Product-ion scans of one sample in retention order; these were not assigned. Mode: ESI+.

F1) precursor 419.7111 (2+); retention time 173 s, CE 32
m/z;intensidade
419.7105;100
110.0714;31
72.0809;28
411.2005;19
84.0807;15
410.7133;12
129.1026;12
84.0447;9
402.1895;8
156.0772;5
159.0772;5
88.0388;4
402.6851;4
155.0437;4

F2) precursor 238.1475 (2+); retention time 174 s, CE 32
m/z;intensidade
86.0964;100
129.1024;61
74.0602;49
84.0445;32
84.0809;30
230.1498;25
344.1935;20
374.2369;19
132.1022;13
212.1405;12
56.0499;10
220.0835;10
206.6316;9
202.0734;7

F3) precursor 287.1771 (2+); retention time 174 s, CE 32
m/z;intensidade
287.1771;100
230.6349;57
84.0444;13
86.0965;12
70.0652;11
231.1364;10
221.6278;9
175.1195;8
278.6682;8
222.6579;8
248.6468;7
166.1144;7
278.1712;7
225.6456;6

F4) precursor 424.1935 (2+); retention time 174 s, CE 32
m/z;intensidade
159.0765;100
141.0661;67
129.1024;60
187.0715;58
102.0551;38
661.3171;34
72.0811;34
84.0444;27
262.1396;25
240.1340;23
84.0808;20
124.0389;19
373.1747;17
101.0711;16

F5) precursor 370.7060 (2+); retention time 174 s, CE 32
m/z;intensidade
110.0715;100
370.7056;82
86.0964;36
242.1859;27
129.1028;26
266.1237;25
129.1390;21
112.1122;19
155.0932;19
84.0809;18
314.1663;17
87.0553;15
362.1980;15
249.0976;13

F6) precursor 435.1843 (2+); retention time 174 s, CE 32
m/z;intensidade
435.1826;100
159.0766;33
141.0661;30
129.1024;20
187.0722;20
324.0784;19
102.0553;15
683.2945;15
84.0445;13
84.0809;13
342.1539;11
568.2731;10
124.0394;9
110.0718;9

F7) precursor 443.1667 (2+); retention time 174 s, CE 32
m/z;intensidade
443.1662;100
350.1348;35
283.6164;19
226.1036;17
292.6206;17
159.0768;15
376.6483;14
110.0715;14
141.0664;13
385.6545;13
187.0718;12
284.1113;11
434.1636;10
84.0808;9

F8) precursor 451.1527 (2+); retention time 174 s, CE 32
m/z;intensidade
451.1474;100
110.0714;91
159.0768;65
84.0810;58
187.0719;57
141.0663;51
72.0808;45
129.1020;40
84.0446;39
102.0550;30
358.1177;29
442.7472;28
409.7083;26
384.6315;24

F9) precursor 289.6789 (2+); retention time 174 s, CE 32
m/z;intensidade
84.0809;100
130.0865;86
70.0652;77
175.1200;66
176.1223;47
147.1133;45
272.1793;44
86.0964;40
128.0699;36
72.0810;28
213.1277;26
110.0716;26
226.1191;26
230.1584;25

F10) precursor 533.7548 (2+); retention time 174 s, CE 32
m/z;intensidade
193.0821;100
101.0711;87
84.0444;75
106.0499;59
116.0708;57
161.0925;47
129.1025;46
175.0721;43
189.0875;41
84.0810;40
143.0815;37
216.0982;37
110.0718;36
171.0767;32

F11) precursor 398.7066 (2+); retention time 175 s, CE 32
m/z;intensidade
110.0715;100
398.7069;68
659.3500;9
155.0929;8
531.2883;8
381.1888;8
147.0767;7
86.0963;5
130.0496;4
334.6783;4
249.0982;4
269.1328;4
138.0667;4
266.1246;4

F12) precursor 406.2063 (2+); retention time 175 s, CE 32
m/z;intensidade
406.2066;100
110.0714;97
156.0769;96
397.1993;42
84.0444;23
397.7002;14
86.0965;13
415.1937;11
102.0552;11
656.3397;10
341.6852;9
112.0868;9
628.3410;9
543.2582;8

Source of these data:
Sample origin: Homo sapiens
Mass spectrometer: Thermo Q Exactive HF-X Orbitrap
Study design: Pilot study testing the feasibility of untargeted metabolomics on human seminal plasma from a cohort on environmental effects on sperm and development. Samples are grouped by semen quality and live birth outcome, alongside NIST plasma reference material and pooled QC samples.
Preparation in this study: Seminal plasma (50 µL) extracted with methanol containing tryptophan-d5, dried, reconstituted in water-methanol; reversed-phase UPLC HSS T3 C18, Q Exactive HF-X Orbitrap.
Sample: clinical group: low semen quality; birth outcome: Not-live birth; material: seminal plasma; seminal quality: LSQ
Project: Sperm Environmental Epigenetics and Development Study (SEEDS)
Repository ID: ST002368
